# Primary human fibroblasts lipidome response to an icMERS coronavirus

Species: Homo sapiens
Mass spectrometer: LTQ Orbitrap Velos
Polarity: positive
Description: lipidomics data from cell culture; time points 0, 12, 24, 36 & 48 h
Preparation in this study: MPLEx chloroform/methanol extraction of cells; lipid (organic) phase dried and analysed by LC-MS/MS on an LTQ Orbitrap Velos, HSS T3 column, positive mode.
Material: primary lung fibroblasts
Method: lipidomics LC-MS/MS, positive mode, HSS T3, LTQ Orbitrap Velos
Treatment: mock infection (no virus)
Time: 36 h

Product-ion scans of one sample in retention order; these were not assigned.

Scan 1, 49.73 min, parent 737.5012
184.015 | 4; 481.333 | 3; 551.659 | 4; 552.590 | 35; 596.675 | 2; 639.523 | 100; 678.763 | 3; 679.541 | 18

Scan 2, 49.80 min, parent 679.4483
184.073 | 18; 185.077 | 5; 437.188 | 8; 438.191 | 13; 439.203 | 3; 440.206 | 5; 452.207 | 3; 493.250 | 26; 494.253 | 66; 495.266 | 6; 496.269 | 14; 508.270 | 3; 549.312 | 24; 550.316 | 100; 552.332 | 3; 605.375 | 3; 606.379 | 32; 662.441 | 4

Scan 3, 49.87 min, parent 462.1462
137.113 | 2; 147.067 | 5; 149.045 | 27; 150.044 | 8; 167.056 | 4; 223.063 | 4; 225.043 | 8; 226.043 | 5; 235.096 | 2; 248.839 | 3; 263.252 | 3; 324.984 | 4; 325.988 | 4; 341.017 | 32; 342.018 | 95; 359.028 | 30; 360.029 | 100; 393.122 | 4; 430.091 | 27

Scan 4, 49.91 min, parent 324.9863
127.097 | 5; 137.061 | 19; 153.080 | 6; 178.111 | 9; 189.127 | 4; 193.134 | 17; 198.129 | 4; 205.147 | 14; 212.171 | 21; 215.271 | 8; 217.276 | 7; 221.136 | 13; 227.247 | 16; 235.149 | 5; 251.269 | 12; 261.190 | 6; 263.331 | 6; 265.105 | 28; 266.300 | 6; 269.257 | 27; 270.201 | 10; 275.236 | 4; 280.346 | 13; 287.695 | 12; 293.059 | 6; 297.296 | 23; 307.251 | 100; 311.105 | 4

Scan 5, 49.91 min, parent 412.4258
95.085 | 4; 159.851 | 2; 171.005 | 8; 189.016 | 21; 195.210 | 2; 214.221 | 2; 255.126 | 2; 272.290 | 3; 274.097 | 2; 282.314 | 4; 300.326 | 21; 300.844 | 2; 301.141 | 100; 324.986 | 16; 332.916 | 3; 342.998 | 4; 370.406 | 10; 394.402 | 6; 412.429 | 16

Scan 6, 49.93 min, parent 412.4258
163.060 | 4; 171.086 | 6; 189.053 | 7; 194.115 | 6; 203.200 | 7; 225.075 | 5; 240.262 | 5; 286.307 | 4; 298.252 | 4; 300.335 | 41; 301.186 | 100; 312.270 | 3; 313.339 | 3; 325.114 | 16; 328.174 | 8; 342.321 | 6; 353.122 | 4; 356.366 | 4; 366.262 | 3; 367.284 | 7; 368.752 | 7; 370.337 | 20; 377.423 | 9; 384.464 | 3; 385.303 | 8; 394.402 | 72; 395.341 | 56; 404.028 | 7

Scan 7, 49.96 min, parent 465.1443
123.116 | 4; 149.045 | 22; 150.044 | 9; 151.042 | 8; 167.056 | 4; 168.056 | 5; 216.768 | 4; 225.062 | 4; 226.048 | 4; 327.983 | 6; 342.018 | 22; 343.015 | 49; 344.015 | 100; 360.030 | 23; 361.026 | 40; 362.027 | 95; 432.087 | 37

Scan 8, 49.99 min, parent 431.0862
341.043 | 23; 342.060 | 38; 343.041 | 100; 359.127 | 5; 360.065 | 8; 361.036 | 23

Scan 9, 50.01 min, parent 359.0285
211.217 | 99; 349.960 | 100

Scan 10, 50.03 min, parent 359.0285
105.103 | 22; 123.110 | 14; 132.932 | 6; 163.172 | 30; 193.145 | 7; 204.226 | 5; 211.024 | 7; 229.194 | 18; 239.273 | 63; 242.957 | 5; 249.241 | 21; 269.141 | 15; 281.277 | 52; 283.235 | 36; 296.233 | 9; 299.241 | 31; 303.343 | 11; 313.249 | 14; 314.354 | 7; 328.022 | 8; 340.345 | 25; 341.413 | 100; 343.208 | 32

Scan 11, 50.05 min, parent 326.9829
310.962 | 1; 311.958 | 1; 326.984 | 100

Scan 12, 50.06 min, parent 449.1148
107.915 | 5; 120.847 | 5; 130.067 | 4; 147.065 | 6; 149.045 | 35; 151.041 | 37; 167.056 | 6; 183.941 | 5; 194.021 | 5; 220.057 | 4; 225.042 | 7; 227.040 | 10; 326.984 | 6; 328.980 | 10; 343.015 | 48; 344.016 | 29; 345.013 | 100; 353.752 | 5; 361.027 | 48; 362.028 | 36; 363.024 | 95; 387.473 | 4; 404.049 | 5; 407.130 | 5; 413.280 | 4; 416.074 | 5; 430.335 | 6; 433.083 | 7

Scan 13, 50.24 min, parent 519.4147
195.127 | 3; 227.187 | 3; 253.264 | 7; 255.236 | 3; 271.262 | 3; 313.173 | 6; 317.373 | 3; 331.190 | 6; 346.423 | 3; 374.385 | 5; 375.375 | 3; 379.450 | 7; 389.314 | 5; 403.432 | 6; 435.508 | 3; 442.774 | 3; 459.509 | 8; 461.466 | 17; 463.445 | 5; 473.378 | 7; 474.337 | 8; 475.113 | 5; 477.569 | 5; 484.692 | 4; 496.977 | 5; 501.510 | 100; 502.542 | 10; 511.340 | 7

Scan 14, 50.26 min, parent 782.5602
184.005 | 100; 184.992 | 22; 185.989 | 8; 261.988 | 5; 628.668 | 6; 641.659 | 7; 722.847 | 2; 723.597 | 23; 764.754 | 2; 765.659 | 2

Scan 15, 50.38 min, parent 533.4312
145.166 | 12; 151.130 | 13; 179.233 | 19; 221.191 | 9; 237.121 | 30; 312.296 | 14; 325.349 | 12; 335.342 | 9; 347.342 | 21; 368.345 | 11; 370.211 | 12; 403.451 | 17; 435.454 | 10; 437.813 | 12; 440.183 | 12; 455.516 | 18; 457.492 | 10; 459.554 | 13; 460.313 | 13; 471.676 | 17; 475.513 | 68; 477.518 | 12; 487.661 | 30; 488.789 | 13; 490.378 | 10; 501.761 | 10; 516.620 | 89; 525.315 | 100

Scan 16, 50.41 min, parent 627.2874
203.092 | 3; 253.190 | 10; 269.189 | 6; 339.831 | 6; 341.287 | 100; 395.380 | 2; 609.710 | 7; 610.316 | 12

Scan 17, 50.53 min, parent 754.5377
184.022 | 100; 694.569 | 10; 695.565 | 13

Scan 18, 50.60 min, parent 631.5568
145.025 | 8; 146.071 | 8; 159.087 | 9; 161.103 | 8; 163.048 | 17; 164.109 | 11; 175.128 | 8; 189.192 | 11; 190.142 | 8; 215.159 | 10; 216.175 | 7; 267.228 | 13; 268.247 | 14; 271.274 | 12; 272.233 | 15; 289.240 | 15; 290.244 | 22; 291.275 | 8; 327.353 | 9; 341.397 | 9; 342.369 | 8; 345.291 | 63; 346.294 | 100; 347.375 | 30; 556.705 | 13; 557.701 | 9; 574.772 | 10; 613.647 | 11

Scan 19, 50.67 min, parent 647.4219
479.234 | 7; 535.297 | 53; 591.359 | 100; 647.422 | 88

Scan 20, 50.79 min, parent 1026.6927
522.694 | 22; 540.637 | 100; 702.016 | 7; 702.817 | 20; 864.712 | 33; 887.239 | 3; 1008.904 | 5

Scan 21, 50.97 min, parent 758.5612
184.024 | 100; 185.029 | 25; 185.996 | 10; 573.635 | 2; 604.600 | 11

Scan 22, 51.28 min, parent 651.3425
277.245 | 10; 295.255 | 86; 322.012 | 41; 371.088 | 2; 632.337 | 5; 634.218 | 100

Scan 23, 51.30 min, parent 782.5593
183.980 | 100; 184.986 | 17; 185.980 | 3; 722.593 | 3; 723.568 | 13

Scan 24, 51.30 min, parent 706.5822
125.000 | 3; 184.073 | 100; 185.077 | 30; 186.078 | 22; 187.081 | 3

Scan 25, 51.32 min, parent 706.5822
184.043 | 100; 185.040 | 31; 186.029 | 14; 687.709 | 10; 688.716 | 6

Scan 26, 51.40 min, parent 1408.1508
367.159 | 2; 685.719 | 3; 686.711 | 3; 703.743 | 88; 704.684 | 100; 705.647 | 20; 717.680 | 3; 718.688 | 4; 886.745 | 53; 887.730 | 73; 888.681 | 18

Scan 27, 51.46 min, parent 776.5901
183.999 | 7; 577.651 | 3; 591.646 | 100; 593.574 | 2; 635.603 | 16; 717.567 | 9; 718.646 | 17

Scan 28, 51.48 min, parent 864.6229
184.052 | 6; 236.130 | 5; 285.063 | 2; 580.613 | 2; 604.814 | 3; 651.717 | 3; 679.107 | 5; 679.725 | 100; 681.590 | 5; 733.707 | 2; 749.617 | 5; 779.665 | 8; 788.680 | 3; 804.814 | 4; 805.797 | 13; 806.736 | 70; 828.830 | 4; 846.683 | 10; 847.730 | 2

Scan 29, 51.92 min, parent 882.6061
183.922 | 100; 244.211 | 7; 493.428 | 11; 527.320 | 7; 551.321 | 9; 553.509 | 14; 581.921 | 8; 589.650 | 8; 626.258 | 7; 627.657 | 9; 630.427 | 9; 659.527 | 8; 675.424 | 8; 745.422 | 12; 749.587 | 9; 752.832 | 10; 760.880 | 9; 765.508 | 16; 768.851 | 9; 789.552 | 12; 795.603 | 35; 819.689 | 9; 820.927 | 9; 831.472 | 7; 837.756 | 7; 848.618 | 8; 864.865 | 50; 865.766 | 11

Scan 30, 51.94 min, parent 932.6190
226.191 | 15; 286.988 | 100; 465.247 | 11; 485.286 | 20; 532.029 | 11; 548.762 | 8; 561.484 | 13; 592.468 | 9; 593.370 | 15; 613.609 | 13; 649.552 | 20; 666.858 | 7; 678.436 | 13; 680.762 | 17; 689.567 | 15; 742.618 | 7; 743.745 | 11; 770.551 | 12; 774.702 | 16; 799.809 | 7; 802.638 | 11; 856.789 | 18; 875.057 | 10; 879.356 | 12; 890.131 | 7; 914.034 | 12; 914.752 | 10; 915.813 | 43

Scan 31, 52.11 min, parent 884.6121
184.126 | 39; 243.996 | 42; 262.002 | 100; 354.393 | 34; 504.511 | 23; 547.710 | 29; 593.741 | 21; 600.160 | 35; 605.671 | 28; 607.494 | 36; 624.665 | 20; 630.104 | 23; 699.508 | 70; 725.643 | 31; 726.617 | 37; 753.656 | 21; 757.057 | 51; 769.016 | 30; 797.645 | 52; 798.409 | 30; 802.699 | 44; 808.608 | 50; 822.889 | 25; 824.683 | 77; 849.008 | 20; 850.582 | 26; 865.073 | 59; 866.716 | 90

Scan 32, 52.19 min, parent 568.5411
271.219 | 8; 282.346 | 4; 330.363 | 3; 397.417 | 7; 449.391 | 6; 461.493 | 4; 480.449 | 6; 484.515 | 8; 491.371 | 3; 492.540 | 11; 493.793 | 6; 505.431 | 12; 508.581 | 11; 509.451 | 8; 510.661 | 100; 511.479 | 7; 512.488 | 29; 513.482 | 24; 515.126 | 6; 523.095 | 13; 523.772 | 22; 532.445 | 10; 533.608 | 7; 539.874 | 5; 541.550 | 5; 550.538 | 79; 551.605 | 79; 552.791 | 3

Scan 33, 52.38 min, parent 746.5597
184.015 | 100; 185.013 | 22; 186.095 | 7; 362.278 | 45; 385.308 | 21; 388.399 | 3; 561.655 | 3; 592.666 | 3; 605.714 | 6; 622.629 | 4; 728.716 | 9

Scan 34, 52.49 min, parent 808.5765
183.987 | 100; 184.998 | 18; 186.004 | 7; 262.082 | 2; 623.559 | 3; 625.587 | 3; 654.809 | 2; 726.763 | 4; 749.595 | 13; 790.638 | 3; 791.771 | 2

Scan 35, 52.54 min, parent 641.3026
249.243 | 6; 267.263 | 85; 340.057 | 35; 622.188 | 3; 623.659 | 27; 624.400 | 100

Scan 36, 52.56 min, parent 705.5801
184.035 | 100; 185.013 | 30; 186.023 | 12; 686.733 | 2; 687.746 | 14

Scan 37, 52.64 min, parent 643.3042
249.190 | 2; 267.210 | 36; 268.236 | 11; 269.308 | 15; 340.102 | 7; 341.082 | 7; 342.009 | 13; 359.357 | 6; 624.630 | 8; 626.177 | 100

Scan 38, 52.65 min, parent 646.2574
177.191 | 11; 267.299 | 8; 268.254 | 14; 270.320 | 9; 284.344 | 8; 287.297 | 13; 304.168 | 9; 306.226 | 8; 308.258 | 14; 309.347 | 9; 336.297 | 18; 342.108 | 25; 343.258 | 16; 360.386 | 24; 361.295 | 8; 364.397 | 11; 450.503 | 8; 507.651 | 9; 539.647 | 9; 557.685 | 9; 587.583 | 10; 588.582 | 16; 596.727 | 11; 627.767 | 40; 628.750 | 100; 629.538 | 37; 631.134 | 11; 637.941 | 23

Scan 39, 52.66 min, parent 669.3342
284.290 | 2; 311.340 | 4; 523.614 | 9; 542.530 | 2; 544.624 | 12; 545.549 | 100; 650.771 | 5; 651.694 | 7

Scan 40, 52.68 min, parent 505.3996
149.162 | 4; 151.162 | 3; 153.128 | 6; 223.203 | 4; 236.237 | 6; 249.186 | 4; 281.072 | 4; 291.188 | 5; 321.662 | 4; 351.339 | 4; 365.415 | 5; 389.668 | 3; 399.851 | 4; 419.436 | 4; 433.409 | 4; 447.479 | 13; 449.478 | 11; 459.539 | 4; 463.702 | 9; 469.762 | 7; 470.518 | 3; 476.483 | 5; 477.375 | 4; 486.572 | 8; 487.557 | 100; 488.535 | 33; 496.514 | 5; 497.429 | 5

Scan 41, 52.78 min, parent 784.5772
184.015 | 100; 185.020 | 18; 185.988 | 6; 208.037 | 2; 262.051 | 3; 643.629 | 11; 697.584 | 3; 724.627 | 3; 725.720 | 3

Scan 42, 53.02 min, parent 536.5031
109.037 | 5; 119.086 | 11; 147.067 | 11; 149.045 | 49; 156.107 | 5; 221.084 | 15; 223.063 | 10; 225.045 | 9; 235.975 | 5; 262.253 | 28; 274.826 | 6; 280.263 | 8; 281.051 | 100; 292.906 | 6; 299.062 | 84; 331.174 | 5; 344.976 | 18; 359.028 | 8; 410.250 | 6; 415.036 | 42

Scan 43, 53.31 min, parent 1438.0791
704.906 | 3; 705.791 | 25; 706.655 | 67; 720.667 | 7; 732.652 | 100; 733.634 | 14; 746.654 | 12; 889.705 | 3; 915.708 | 35; 916.720 | 12; 1379.143 | 4

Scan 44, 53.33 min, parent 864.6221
679.677 | 37; 732.668 | 20; 733.645 | 100; 777.696 | 2; 806.736 | 6

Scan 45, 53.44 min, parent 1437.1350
703.740 | 7; 704.756 | 11; 705.736 | 51; 706.684 | 4; 719.823 | 3; 730.752 | 4; 732.674 | 100; 733.750 | 11; 746.655 | 9; 747.689 | 2; 915.767 | 85; 916.866 | 14; 917.758 | 3; 1378.269 | 2

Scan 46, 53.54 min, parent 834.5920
184.021 | 100; 185.013 | 24; 186.009 | 7; 649.714 | 3; 747.601 | 35; 775.698 | 2

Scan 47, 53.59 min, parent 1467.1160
732.649 | 37; 733.706 | 100; 734.696 | 96; 735.677 | 38; 746.709 | 5; 747.746 | 11; 748.694 | 12; 749.776 | 8; 760.744 | 2; 916.790 | 4; 917.723 | 6; 918.764 | 3; 1408.249 | 7

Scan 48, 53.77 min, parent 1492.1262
98.984 | 5; 125.000 | 12; 184.073 | 100; 185.077 | 14; 186.078 | 4

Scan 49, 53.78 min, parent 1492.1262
732.661 | 70; 733.657 | 92; 734.650 | 41; 746.650 | 10; 747.661 | 14; 748.670 | 6; 758.666 | 66; 759.666 | 100; 760.659 | 56; 772.635 | 9; 773.695 | 14; 774.677 | 7; 915.734 | 3; 916.768 | 5; 917.762 | 3; 941.760 | 3; 942.736 | 6; 943.750 | 4; 1432.121 | 2; 1433.148 | 10

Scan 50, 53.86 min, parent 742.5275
95.085 | 3; 119.085 | 2; 146.982 | 3; 184.073 | 77; 203.180 | 5; 204.183 | 4; 239.237 | 2; 240.240 | 2; 313.274 | 19; 314.277 | 23; 315.280 | 12; 559.468 | 3; 599.503 | 9; 600.507 | 12; 601.510 | 100; 683.458 | 2

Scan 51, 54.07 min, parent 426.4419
128.117 | 4; 153.060 | 4; 155.014 | 4; 174.035 | 4; 236.161 | 5; 247.138 | 6; 259.119 | 5; 269.247 | 5; 282.260 | 6; 283.173 | 4; 284.318 | 5; 285.093 | 4; 323.377 | 6; 333.668 | 5; 352.364 | 7; 368.234 | 6; 370.335 | 5; 381.301 | 6; 382.216 | 14; 384.278 | 4; 391.309 | 10; 396.658 | 5; 398.478 | 5; 408.318 | 100; 409.433 | 69; 418.026 | 12; 420.462 | 7; 426.445 | 35
